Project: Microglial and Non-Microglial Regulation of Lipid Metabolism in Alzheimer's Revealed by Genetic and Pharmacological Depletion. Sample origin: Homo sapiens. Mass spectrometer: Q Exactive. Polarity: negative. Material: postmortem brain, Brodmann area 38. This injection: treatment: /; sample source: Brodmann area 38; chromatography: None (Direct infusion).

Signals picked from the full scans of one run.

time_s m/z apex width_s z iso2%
206 717.520 2.1e5 7 - -
206 783.532 1.8e5 8 - -
206 722.464 2.9e5 4 2 -
206 921.841 1.7e5 6 - -
207 709.434 5.6e5 5 - -
207 711.471 4.2e5 6 - -
207 918.655 2.5e5 7 - -
207 594.875 2.3e5 4 2 -
207 762.996 2.0e5 5 1 -
207 720.512 2.0e5 5 - -
207 925.917 1.8e5 5 - -
207 745.495 1.8e5 4 - -
207 793.495 1.7e5 9 - -
207 810.521 4.7e6 5 1 -
207 744.475 3.4e6 11 - -
207 790.544 2.1e6 4 1 -
207 836.571 1.9e6 5 - -
207 825.541 1.8e6 5 1 -
207 600.507 1.6e6 4 1 30
207 760.506 1.5e6 5 - -
207 726.494 1.2e6 5 - -
207 834.554 1.1e6 6 - -
207 598.491 1.1e6 5 1 26
207 736.981 1.0e6 5 - -
207 886.836 1.0e6 6 - -
207 888.549 1.0e6 5 - -
207 932.641 8.1e5 4 1 -
207 802.553 7.4e5 5 - -
207 853.571 7.3e5 4 - -
207 886.598 7.2e5 4 - -
207 728.004 6.7e5 5 2 -
207 864.563 6.4e5 5 - -
207 794.540 6.3e5 5 1 -
207 918.625 6.1e5 5 1 -
207 920.642 6.1e5 4 - -
207 807.530 5.7e5 8 - -
207 808.506 5.7e5 5 - -
207 735.973 5.6e5 6 - -
207 881.510 5.5e5 5 - -
207 748.478 5.2e5 5 - -
207 797.526 5.0e5 10 - -
207 821.509 4.4e5 6 - -
207 841.570 4.1e5 15 - -
207 682.584 4.0e5 4 1 30
207 747.472 3.8e5 5 - -
207 973.775 3.7e5 4 - -
207 893.613 3.6e5 4 1 -
207 586.491 3.3e5 5 - -
207 842.584 3.2e5 4 1 28
207 831.530 3.2e5 5 - -
207 876.615 3.1e5 3 1 -
207 562.515 3.0e5 10 - -
207 740.506 3.0e5 5 - -
207 801.540 3.0e5 5 - -
207 780.523 2.8e5 2 - -
207 892.525 2.8e5 10 - -
207 768.524 2.7e5 4 - -
207 823.525 2.6e5 8 - -
207 605.366 2.6e5 4 - -
207 878.489 2.6e5 4 - -
207 905.650 2.5e5 4 - -
207 725.931 2.5e5 4 - -
207 714.996 2.4e5 5 - -
207 602.313 2.3e5 5 - -
207 926.924 2.3e5 5 - -
207 856.503 2.3e5 5 - -
207 835.483 2.1e5 7 - -
207 698.464 2.0e5 6 2 -
207 880.506 2.0e5 4 - -
207 817.495 2.0e5 6 1 -
207 721.496 2.0e5 8 - -
207 565.533 1.9e5 6 - -
207 892.922 1.8e5 7 - -
207 678.398 1.8e5 25 - -
207 678.459 1.7e5 8 - -
207 874.600 1.7e5 10 - -
207 812.573 1.7e5 5 1 -
207 992.914 1.6e5 5 - -
207 850.514 1.6e5 4 - -
208 890.630 8.4e5 5 - -
208 699.471 3.5e5 4 2 -
208 769.495 3.0e5 5 - -
208 860.537 2.9e5 5 - -
208 620.914 2.4e5 5 - -
208 822.555 2.4e5 5 - -
208 915.634 2.3e5 5 - -
208 606.875 2.2e5 3 - -
208 912.561 2.2e5 5 - -
208 930.626 2.1e5 5 1 -
208 855.493 2.0e5 6 - -
208 820.541 1.8e5 6 - -
208 885.496 1.8e5 9 1 -
208 842.498 1.8e5 5 - -
213 850.547 5.8e5 5 - -
213 594.875 2.0e5 4 - -
214 920.838 7.7e5 17 - -
214 723.973 7.4e5 4 - -
214 748.981 6.7e5 4 - -
214 891.635 4.6e5 3 - -
214 575.439 4.4e5 6 - -
214 914.630 3.7e5 3 - -
214 887.602 3.6e5 5 - -
214 740.506 3.5e5 3 - -
214 711.973 3.3e5 8 - -
214 841.570 3.0e5 4 - -
214 760.480 2.7e5 23 - -
214 908.632 2.7e5 3 - -
214 734.464 2.3e5 4 - -
214 592.358 2.3e5 6 - -
214 625.938 2.2e5 2 - -
214 699.973 1.9e5 3 - -
214 781.513 1.6e5 3 - -
214 852.835 2.6e5 8 - -
214 722.463 2.5e5 3 - -
215 742.933 2.6e5 13 - -
216 753.487 4.8e5 4 2 -
216 793.552 2.5e5 14 - -
216 686.470 3.7e6 7 - -
216 790.529 2.9e6 5 1 -
216 766.532 2.9e6 6 1 8
216 774.537 2.4e6 7 - -
216 750.537 2.3e6 7 1 9
216 778.568 1.3e6 6 1 9
216 794.563 1.1e6 6 1 17
216 776.553 9.7e5 7 1 -
216 726.537 8.4e5 6 1 -
216 748.519 8.1e5 14 1 -
216 762.500 6.9e5 6 1 -
216 746.506 6.0e5 7 - -
216 700.522 5.1e5 6 1 -
216 764.517 4.8e5 11 1 -
216 772.521 3.8e5 4 - -
216 744.548 3.7e5 8 - -
216 742.532 3.7e5 12 - -
216 716.517 3.2e5 13 1 -
216 688.476 3.1e5 13 1 -
216 797.545 2.4e5 6 1 -
216 593.403 1.8e5 14 - -
216 675.944 1.7e5 4 - -
217 822.594 1.8e5 6 1 -
217 718.496 1.8e5 14 2 -
217 759.933 2.2e5 6 - -
220 745.495 2.1e5 9 - -
221 986.829 2.8e6 16 - -
221 790.544 2.1e6 6 - -
221 952.827 1.2e6 10 - -
221 834.554 1.1e6 9 - -
221 747.973 4.1e5 3 2 -
221 834.575 3.2e5 3 - -
221 798.530 3.0e5 9 - -
221 878.595 2.9e5 6 - -
221 851.556 2.7e5 8 - -
221 782.528 2.6e5 7 - -
221 768.524 2.5e5 3 1 -
221 576.948 2.1e5 7 - -
221 696.473 1.9e5 7 - -
221 700.478 1.8e5 4 - -
221 858.920 1.8e5 7 - -
221 675.934 1.7e5 12 - -
221 660.442 1.6e5 4 - -
222 709.937 2.1e5 6 - -
222 678.459 1.8e5 9 - -
223 792.547 4.2e5 11 - -
223 600.489 3.5e5 7 - -
223 841.569 3.2e5 8 - -
223 786.844 3.1e5 16 - -
223 586.491 3.1e5 6 - -
223 593.867 2.3e5 7 - -
223 871.526 2.2e5 4 1 -
223 787.561 2.1e5 13 - -
223 825.925 1.9e5 10 - -
223 581.366 1.8e5 11 - -
223 875.921 1.7e5 4 - -
223 743.536 1.6e5 7 - -
223 834.555 8.0e5 4 - -
223 791.548 2.8e5 8 - -
224 810.557 4.4e5 7 - -
228 792.547 4.6e5 5 1 -
228 744.548 4.0e5 5 1 -
228 686.470 4.6e6 2 1 10
228 790.530 4.0e6 2 1 10
228 766.532 3.4e6 3 1 12
228 774.537 2.9e6 2 - -
228 750.537 2.8e6 2 1 9
228 778.568 1.6e6 2 1 11
228 794.562 1.3e6 5 1 -
228 776.554 1.1e6 3 1 -
228 726.537 1.0e6 5 1 -
228 762.500 8.9e5 2 - -
228 834.556 8.7e5 2 - -
228 746.506 7.4e5 5 - -
228 700.522 7.2e5 2 1 -
228 749.525 7.1e5 2 - -
228 772.521 5.6e5 2 - -
228 764.517 5.1e5 5 1 -
228 810.557 5.0e5 7 - -
228 753.487 4.6e5 3 2 -
228 730.496 3.8e5 5 - -
228 722.507 3.8e5 2 1 -
228 742.532 3.6e5 5 - -
